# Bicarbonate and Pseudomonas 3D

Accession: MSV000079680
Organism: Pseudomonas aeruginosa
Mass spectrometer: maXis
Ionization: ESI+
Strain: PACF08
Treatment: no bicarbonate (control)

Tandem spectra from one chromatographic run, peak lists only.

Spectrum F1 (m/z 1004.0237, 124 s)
mz = [157.083, 170.968, 617.140, 788.959, 816.265, 943.992, 944.064, 944.107, 944.985, 945.061]
intensity = [13, 14, 11, 12, 10, 100, 11, 18, 24, 10]

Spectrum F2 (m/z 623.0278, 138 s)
mz = [199.134, 319.196, 385.048, 394.005, 404.098, 413.260, 477.980, 503.736, 540.010, 623.036]
intensity = [60, 64, 64, 62, 69, 62, 67, 83, 71, 100]

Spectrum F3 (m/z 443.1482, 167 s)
mz = [79.005, 86.098, 141.104, 205.196, 205.957, 232.074, 233.068, 238.126, 292.977, 383.053]
intensity = [9, 13, 8, 10, 8, 9, 100, 10, 9, 10]

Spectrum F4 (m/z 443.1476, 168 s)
mz = [113.056, 155.084, 199.108, 204.044, 212.104, 233.068, 234.070, 236.131, 358.108, 387.216]
intensity = [9, 15, 10, 9, 9, 100, 18, 13, 9, 10]

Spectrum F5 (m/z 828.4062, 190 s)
mz = [242.150, 341.148, 341.220, 471.165, 488.199, 489.210, 587.268, 681.354, 825.967, 828.410]
intensity = [27, 20, 13, 11, 100, 25, 17, 11, 38, 47]

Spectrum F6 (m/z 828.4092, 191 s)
mz = [136.061, 242.155, 276.112, 341.219, 488.195, 489.206, 587.266, 681.354, 825.966, 828.404]
intensity = [12, 13, 17, 14, 100, 21, 12, 16, 66, 32]

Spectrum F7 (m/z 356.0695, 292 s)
mz = [129.104, 179.061, 207.055, 237.037, 238.034, 244.043, 247.112, 253.046, 255.045, 273.052]
intensity = [16, 20, 100, 35, 29, 16, 17, 28, 23, 25]

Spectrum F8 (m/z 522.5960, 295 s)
mz = [107.088, 133.061, 164.924, 165.029, 228.911, 263.017, 357.860, 363.223, 372.008, 522.595]
intensity = [10, 10, 11, 10, 11, 11, 13, 11, 9, 100]

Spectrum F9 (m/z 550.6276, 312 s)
mz = [95.010, 105.034, 115.959, 179.037, 277.072, 277.168, 345.940, 361.188, 361.952, 550.625]
intensity = [11, 12, 20, 11, 10, 10, 10, 11, 11, 100]

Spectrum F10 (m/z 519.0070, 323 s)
mz = [202.056, 213.110, 273.195, 294.152, 334.992, 421.034, 442.988, 496.185, 498.494, 507.486]
intensity = [71, 88, 90, 71, 77, 79, 81, 100, 90, 88]

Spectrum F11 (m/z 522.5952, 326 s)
mz = [82.073, 114.054, 270.311, 329.239, 342.664, 343.161, 348.996, 367.243, 448.035, 522.597]
intensity = [9, 9, 10, 10, 10, 14, 12, 11, 10, 100]

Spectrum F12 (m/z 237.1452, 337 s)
mz = [106.860, 168.070, 168.082, 179.060, 180.064, 192.067, 193.076, 194.084, 195.093, 195.121]
intensity = [13, 26, 19, 33, 18, 42, 78, 100, 22, 12]

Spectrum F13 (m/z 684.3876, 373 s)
mz = [86.100, 159.075, 182.815, 245.222, 270.185, 271.189, 272.201, 273.204, 310.142, 437.201]
intensity = [9, 7, 7, 7, 100, 17, 86, 23, 7, 7]

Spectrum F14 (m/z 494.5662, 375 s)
mz = [188.034, 223.126, 242.289, 258.927, 318.203, 341.234, 366.177, 425.099, 455.310, 494.563]
intensity = [10, 10, 10, 10, 9, 9, 9, 9, 13, 100]

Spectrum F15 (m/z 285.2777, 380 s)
mz = [107.086, 131.073, 159.069, 162.055, 172.075, 183.066, 186.092, 214.126, 226.057, 240.075]
intensity = [19, 20, 100, 21, 27, 18, 57, 20, 18, 24]

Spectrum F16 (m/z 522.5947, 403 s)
mz = [81.070, 184.075, 186.991, 270.317, 298.348, 311.302, 313.111, 361.948, 461.793, 522.596]
intensity = [6, 6, 5, 6, 7, 5, 5, 6, 5, 100]

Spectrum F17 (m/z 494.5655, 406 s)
mz = [86.096, 104.106, 107.047, 184.074, 201.004, 262.068, 270.060, 303.114, 341.058, 494.566]
intensity = [15, 17, 14, 19, 14, 14, 14, 14, 14, 100]

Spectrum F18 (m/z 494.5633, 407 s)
mz = [104.106, 125.001, 184.073, 185.076, 247.133, 252.159, 313.276, 353.160, 414.817, 494.562]
intensity = [21, 11, 100, 13, 13, 12, 18, 13, 11, 45]

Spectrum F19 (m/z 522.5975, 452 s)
mz = [104.110, 115.072, 129.054, 135.118, 153.128, 171.137, 184.074, 307.236, 421.206, 522.596]
intensity = [10, 9, 7, 10, 13, 10, 33, 7, 9, 100]

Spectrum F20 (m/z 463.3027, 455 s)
mz = [133.087, 136.935, 177.125, 221.111, 266.154, 279.199, 320.124, 348.239, 435.315, 463.304]
intensity = [12, 18, 10, 10, 13, 12, 13, 11, 12, 100]

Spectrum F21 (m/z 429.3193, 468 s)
mz = [109.103, 130.163, 142.956, 201.170, 228.220, 254.103, 294.248, 324.328, 325.332, 429.316]
intensity = [14, 15, 16, 15, 15, 13, 14, 63, 28, 100]

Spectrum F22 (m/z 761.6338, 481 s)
mz = [86.102, 109.099, 184.073, 233.115, 239.245, 345.208, 349.233, 391.283, 392.315, 393.256]
intensity = [15, 12, 100, 11, 14, 14, 15, 18, 48, 19]

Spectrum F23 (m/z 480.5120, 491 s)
mz = [108.918, 125.097, 144.083, 175.146, 189.027, 213.093, 218.124, 228.230, 363.299, 480.511]
intensity = [18, 15, 15, 15, 16, 16, 18, 26, 15, 100]

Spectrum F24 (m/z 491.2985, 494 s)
mz = [85.112, 100.075, 121.108, 184.081, 199.089, 208.091, 210.060, 225.191, 413.335, 491.301]
intensity = [14, 14, 13, 13, 12, 13, 16, 13, 13, 100]

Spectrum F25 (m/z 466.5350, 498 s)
mz = [86.097, 99.067, 132.100, 151.146, 181.032, 190.961, 249.037, 323.265, 417.335, 466.536]
intensity = [17, 19, 15, 16, 22, 16, 17, 16, 16, 100]

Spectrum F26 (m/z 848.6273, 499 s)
mz = [117.090, 133.087, 161.128, 184.072, 264.270, 270.321, 504.343, 523.057, 661.608, 662.616]
intensity = [29, 33, 21, 100, 18, 20, 19, 20, 30, 35]

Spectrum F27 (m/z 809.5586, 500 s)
mz = [134.095, 137.128, 184.074, 186.079, 196.183, 211.098, 254.836, 361.266, 466.529, 809.561]
intensity = [16, 14, 77, 24, 14, 15, 14, 25, 16, 100]

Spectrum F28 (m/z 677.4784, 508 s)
mz = [102.065, 149.018, 184.069, 264.264, 347.233, 349.268, 350.274, 351.252, 365.132, 677.481]
intensity = [20, 18, 23, 22, 24, 44, 28, 58, 19, 100]

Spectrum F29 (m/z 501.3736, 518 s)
mz = [105.071, 109.099, 135.115, 150.102, 182.192, 252.130, 276.117, 296.331, 370.250, 501.375]
intensity = [9, 10, 9, 10, 10, 13, 9, 9, 12, 100]

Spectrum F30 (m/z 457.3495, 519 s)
mz = [91.066, 101.066, 121.014, 145.101, 177.167, 276.176, 286.104, 287.222, 413.252, 457.350]
intensity = [10, 9, 9, 10, 10, 9, 9, 9, 9, 100]

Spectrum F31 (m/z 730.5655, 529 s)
mz = [89.062, 133.086, 177.111, 184.073, 185.077, 211.238, 405.290, 589.525, 590.523, 714.537]
intensity = [9, 8, 18, 100, 12, 9, 7, 8, 8, 9]

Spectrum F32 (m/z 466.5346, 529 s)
mz = [85.103, 109.103, 184.073, 213.017, 242.279, 252.077, 339.837, 351.195, 356.328, 466.535]
intensity = [11, 9, 9, 9, 13, 9, 10, 9, 9, 100]

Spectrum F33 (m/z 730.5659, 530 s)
mz = [117.088, 177.115, 184.074, 185.081, 211.244, 378.319, 454.496, 476.764, 592.533, 730.564]
intensity = [8, 9, 100, 9, 8, 7, 7, 8, 7, 8]

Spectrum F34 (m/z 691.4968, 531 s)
mz = [184.072, 195.221, 250.265, 260.073, 271.253, 407.270, 413.287, 585.446, 689.456, 691.497]
intensity = [57, 7, 6, 8, 6, 9, 7, 6, 6, 100]

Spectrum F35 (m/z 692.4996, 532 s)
mz = [89.071, 123.120, 149.057, 184.074, 337.112, 363.291, 389.296, 421.234, 551.497, 692.499]
intensity = [10, 10, 10, 42, 9, 14, 11, 9, 9, 100]

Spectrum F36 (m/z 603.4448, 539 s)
mz = [113.064, 135.116, 159.118, 220.857, 245.134, 283.080, 343.224, 430.179, 457.315, 603.446]
intensity = [12, 12, 12, 11, 11, 11, 10, 10, 10, 100]

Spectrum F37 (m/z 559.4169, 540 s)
mz = [149.101, 213.148, 260.168, 288.000, 323.708, 400.243, 420.268, 476.221, 517.328, 559.417]
intensity = [9, 8, 8, 8, 9, 8, 8, 8, 11, 100]

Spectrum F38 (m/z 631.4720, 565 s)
mz = [85.077, 199.173, 221.114, 247.143, 251.023, 262.251, 305.208, 389.335, 629.627, 631.475]
intensity = [10, 10, 16, 9, 9, 11, 9, 10, 10, 100]

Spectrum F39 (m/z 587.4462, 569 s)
mz = [148.093, 177.109, 191.085, 193.110, 236.171, 251.017, 349.319, 416.872, 585.471, 587.446]
intensity = [16, 15, 19, 15, 18, 15, 17, 16, 17, 100]

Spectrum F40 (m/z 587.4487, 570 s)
mz = [143.973, 165.113, 169.026, 228.205, 282.291, 283.264, 332.091, 380.223, 457.356, 587.448]
intensity = [12, 12, 14, 15, 12, 23, 12, 13, 11, 100]

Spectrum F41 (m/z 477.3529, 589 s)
mz = [124.094, 165.115, 166.083, 283.143, 294.176, 342.168, 381.041, 434.370, 475.373, 477.354]
intensity = [29, 23, 23, 23, 26, 28, 22, 24, 35, 100]

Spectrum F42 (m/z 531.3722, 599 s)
mz = [89.072, 122.107, 124.084, 165.124, 305.131, 361.195, 417.255, 418.254, 473.320, 516.396]
intensity = [14, 12, 12, 15, 18, 100, 46, 21, 28, 12]

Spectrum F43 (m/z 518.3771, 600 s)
mz = [97.100, 173.137, 276.163, 305.131, 331.259, 361.192, 362.201, 363.202, 417.255, 515.489]
intensity = [20, 20, 22, 24, 26, 100, 29, 24, 38, 26]

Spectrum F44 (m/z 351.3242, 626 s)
mz = [88.073, 116.105, 121.064, 121.099, 125.091, 139.081, 184.075, 284.295, 305.187, 349.308]
intensity = [12, 9, 11, 9, 11, 11, 11, 100, 11, 18]

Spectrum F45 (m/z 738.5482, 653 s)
mz = [166.091, 184.076, 284.265, 286.192, 437.271, 460.196, 517.485, 605.106, 735.461, 738.548]
intensity = [13, 33, 12, 12, 11, 11, 12, 12, 15, 100]

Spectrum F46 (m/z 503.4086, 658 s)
mz = [84.045, 117.071, 309.271, 322.126, 341.712, 500.382, 500.544, 501.384, 501.431, 503.404]
intensity = [27, 27, 27, 26, 25, 25, 27, 46, 49, 100]

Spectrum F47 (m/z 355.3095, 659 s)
mz = [120.990, 139.081, 149.128, 159.088, 192.164, 235.249, 269.133, 299.288, 339.236, 355.314]
intensity = [15, 17, 14, 21, 17, 17, 14, 15, 15, 100]

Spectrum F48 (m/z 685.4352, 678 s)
mz = [162.906, 221.153, 227.218, 255.087, 307.267, 331.979, 417.193, 432.190, 590.449, 685.430]
intensity = [12, 13, 14, 13, 10, 12, 15, 11, 14, 100]

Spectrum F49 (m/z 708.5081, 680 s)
mz = [205.108, 249.137, 495.266, 551.325, 552.339, 607.391, 608.393, 609.392, 663.453, 664.459]
intensity = [39, 16, 18, 59, 19, 100, 30, 17, 48, 55]

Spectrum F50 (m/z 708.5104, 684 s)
mz = [439.201, 495.267, 496.266, 551.328, 552.329, 607.391, 608.398, 663.452, 664.459, 665.444]
intensity = [19, 83, 13, 72, 45, 71, 34, 100, 32, 12]

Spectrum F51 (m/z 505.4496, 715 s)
mz = [107.968, 130.168, 158.965, 165.131, 171.978, 229.126, 287.185, 345.301, 371.258, 503.340]
intensity = [69, 100, 58, 60, 78, 60, 57, 55, 58, 57]

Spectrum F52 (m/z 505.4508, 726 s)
mz = [127.102, 231.139, 268.263, 359.264, 435.261, 457.299, 461.325, 465.366, 503.336, 503.409]
intensity = [91, 82, 87, 81, 92, 87, 86, 83, 100, 87]

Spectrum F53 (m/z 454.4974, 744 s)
mz = [158.965, 167.145, 200.204, 254.285, 293.189, 321.234, 392.314, 436.494, 452.483, 454.503]
intensity = [13, 13, 21, 18, 13, 15, 17, 16, 59, 100]

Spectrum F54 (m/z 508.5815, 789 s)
mz = [95.084, 165.111, 174.093, 226.952, 254.281, 284.336, 327.248, 376.257, 421.370, 508.584]
intensity = [13, 12, 13, 12, 17, 13, 12, 17, 17, 100]

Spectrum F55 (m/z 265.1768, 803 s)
mz = [83.060, 89.909, 107.060, 124.086, 136.931, 148.089, 165.113, 206.148, 207.127, 244.895]
intensity = [14, 15, 19, 42, 22, 23, 100, 13, 15, 13]

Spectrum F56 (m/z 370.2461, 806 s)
mz = [88.079, 124.087, 125.087, 165.118, 176.929, 268.266, 292.865, 309.858, 324.325, 368.432]
intensity = [9, 100, 9, 10, 8, 20, 10, 9, 9, 11]

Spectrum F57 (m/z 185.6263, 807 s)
mz = [84.948, 84.960, 98.961, 99.969, 116.971, 117.983, 118.966, 124.086, 126.969, 128.964]
intensity = [23, 19, 38, 20, 100, 41, 21, 23, 43, 42]
